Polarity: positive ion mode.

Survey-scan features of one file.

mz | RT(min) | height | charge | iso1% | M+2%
322.301 | 17.78 | 6.0e1 | - | - | -
456.454 | 17.79 | 1.7e2 | - | - | -
504.841 | 17.80 | 1.6e2 | - | - | -
482.836 | 17.81 | 1.2e2 | - | - | -
457.826 | 17.81 | 7.2e1 | - | - | -
109.967 | 17.82 | 1.6e2 | - | - | -
275.890 | 17.83 | 1.1e2 | - | - | -
158.010 | 17.83 | 1.3e2 | - | - | -
398.767 | 17.83 | 9.2e1 | - | - | -
169.985 | 17.84 | 1.2e2 | - | - | -
199.987 | 17.84 | 1.2e2 | - | - | -
170.973 | 17.84 | 1.0e2 | - | - | -
130.014 | 17.84 | 8.0e1 | - | - | -
253.845 | 17.84 | 7.7e1 | - | - | -
300.904 | 17.85 | 1.9e2 | - | - | -
164.001 | 17.85 | 6.2e1 | - | - | -
285.862 | 17.86 | 1.8e2 | - | - | -
277.869 | 17.86 | 1.8e2 | - | - | -
279.865 | 17.86 | 8.4e1 | - | - | -
125.967 | 17.86 | 7.7e1 | - | - | -
241.892 | 17.86 | 7.2e1 | - | - | -
126.969 | 17.86 | 5.7e1 | - | - | -
110.525 | 17.87 | 9.4e1 | - | - | -
406.788 | 17.87 | 6.0e1 | - | - | -
153.005 | 17.87 | 5.6e1 | - | - | -
109.025 | 17.87 | 4.9e1 | - | - | -
246.948 | 17.87 | 3.7e1 | - | - | -
199.993 | 17.88 | 7.1e1 | - | - | -
139.001 | 17.88 | 6.7e1 | - | - | -
301.895 | 17.88 | 6.6e1 | - | - | -
521.720 | 17.88 | 3.8e1 | - | - | -
153.960 | 17.88 | 1.8e2 | - | - | -
271.897 | 17.88 | 8.1e1 | - | - | -
298.894 | 17.88 | 5.8e1 | - | - | -
242.896 | 17.88 | 3.8e1 | - | - | -
297.888 | 17.89 | 1.5e2 | - | - | -
247.952 | 17.89 | 8.1e1 | - | - | -
201.007 | 17.90 | 6.0e1 | - | - | -
525.712 | 17.90 | 3.7e1 | - | - | -
304.897 | 17.91 | 1.4e2 | - | - | -
288.896 | 17.91 | 8.9e1 | - | - | -
180.998 | 17.91 | 6.8e1 | - | - | -
176.980 | 17.91 | 4.5e1 | - | - | -
375.805 | 17.91 | 3.9e1 | - | - | -
275.896 | 17.92 | 1.3e2 | - | - | -
254.870 | 17.92 | 8.2e1 | - | - | -
140.964 | 17.92 | 6.4e1 | - | - | -
312.899 | 17.92 | 4.4e1 | - | - | -
257.891 | 17.92 | 3.6e1 | - | - | -
183.997 | 17.93 | 1.0e2 | - | - | -
481.726 | 17.93 | 5.6e1 | - | - | -
201.003 | 17.94 | 5.6e1 | - | - | -
597.653 | 17.94 | 4.7e1 | - | - | -
129.963 | 17.94 | 4.5e1 | - | - | -
147.976 | 17.94 | 1.5e2 | - | - | -
259.898 | 17.94 | 1.3e2 | - | - | -
509.726 | 17.94 | 6.0e1 | - | - | -
139.972 | 17.95 | 1.9e2 | - | - | -
408.794 | 17.95 | 1.8e2 | - | - | -
289.887 | 17.95 | 6.1e1 | - | - | -
142.969 | 17.96 | 1.7e2 | - | - | -
260.888 | 17.96 | 5.9e1 | - | - | -
361.801 | 17.96 | 4.2e1 | - | - | -
512.819 | 17.96 | 3.7e1 | - | - | -
159.975 | 17.97 | 1.7e2 | - | - | -
285.897 | 17.97 | 1.2e2 | - | - | -
288.902 | 17.97 | 9.0e1 | - | - | -
318.802 | 17.97 | 7.7e1 | - | - | -
276.903 | 17.97 | 7.1e1 | - | - | -
478.729 | 17.97 | 3.6e1 | - | - | -
263.877 | 17.98 | 7.2e1 | - | - | -
363.796 | 17.99 | 1.7e2 | - | - | -
480.723 | 17.99 | 8.7e1 | - | - | -
304.900 | 18.00 | 8.4e1 | - | - | -
125.968 | 18.00 | 4.5e1 | - | - | -
114.972 | 18.01 | 1.3e2 | - | - | -
184.993 | 18.01 | 8.0e1 | 1 | 22 | -
270.891 | 18.01 | 4.6e1 | - | - | -
289.896 | 18.01 | 4.3e1 | - | - | -
299.904 | 18.02 | 1.3e2 | - | - | -
102.018 | 18.02 | 4.7e1 | - | - | -
165.990 | 18.02 | 4.1e1 | - | - | -
126.973 | 18.03 | 5.1e1 | - | - | -
244.877 | 18.04 | 5.5e1 | - | - | -
140.964 | 18.04 | 5.2e1 | - | - | -
111.976 | 18.05 | 1.7e2 | - | - | -
271.900 | 18.05 | 4.3e1 | - | - | -
112.963 | 18.08 | 3.7e1 | - | - | -
285.897 | 18.10 | 5.2e1 | - | - | -
156.975 | 18.10 | 5.0e1 | - | - | -
304.893 | 18.12 | 4.5e1 | - | - | -
145.935 | 18.13 | 3.9e1 | - | - | -
303.894 | 18.17 | 4.7e1 | - | - | -
259.891 | 18.21 | 5.1e1 | - | - | -
112.966 | 18.21 | 4.2e1 | - | - | -
115.969 | 18.24 | 3.7e1 | - | - | -
263.874 | 18.25 | 4.3e1 | - | - | -
186.962 | 18.32 | 8.6e1 | - | - | -
117.940 | 18.34 | 3.9e1 | - | - | -
145.938 | 18.40 | 4.0e1 | - | - | -
258.890 | 18.42 | 6.9e1 | - | - | -
139.970 | 18.44 | 6.5e1 | - | - | -
186.963 | 18.48 | 5.5e1 | - | - | -
154.982 | 18.48 | 3.8e1 | - | - | -
114.969 | 18.53 | 3.7e1 | - | - | -
182.981 | 18.54 | 6.0e1 | - | - | -
182.978 | 18.64 | 5.8e1 | - | - | -
258.890 | 18.65 | 4.2e1 | - | - | -
182.970 | 18.68 | 3.8e1 | - | - | -
246.867 | 18.69 | 3.9e1 | - | - | -
246.867 | 18.73 | 3.9e1 | - | - | -
139.972 | 18.75 | 4.0e1 | - | - | -
186.963 | 18.78 | 4.1e1 | - | - | -
145.936 | 18.79 | 6.6e1 | - | - | -
128.953 | 18.91 | 4.1e1 | - | - | -
186.966 | 18.93 | 3.6e1 | - | - | -
145.938 | 19.05 | 6.8e1 | - | - | -
186.964 | 19.24 | 4.2e1 | - | - | -
145.938 | 19.29 | 7.1e1 | - | - | -
186.968 | 19.47 | 3.8e1 | - | - | -
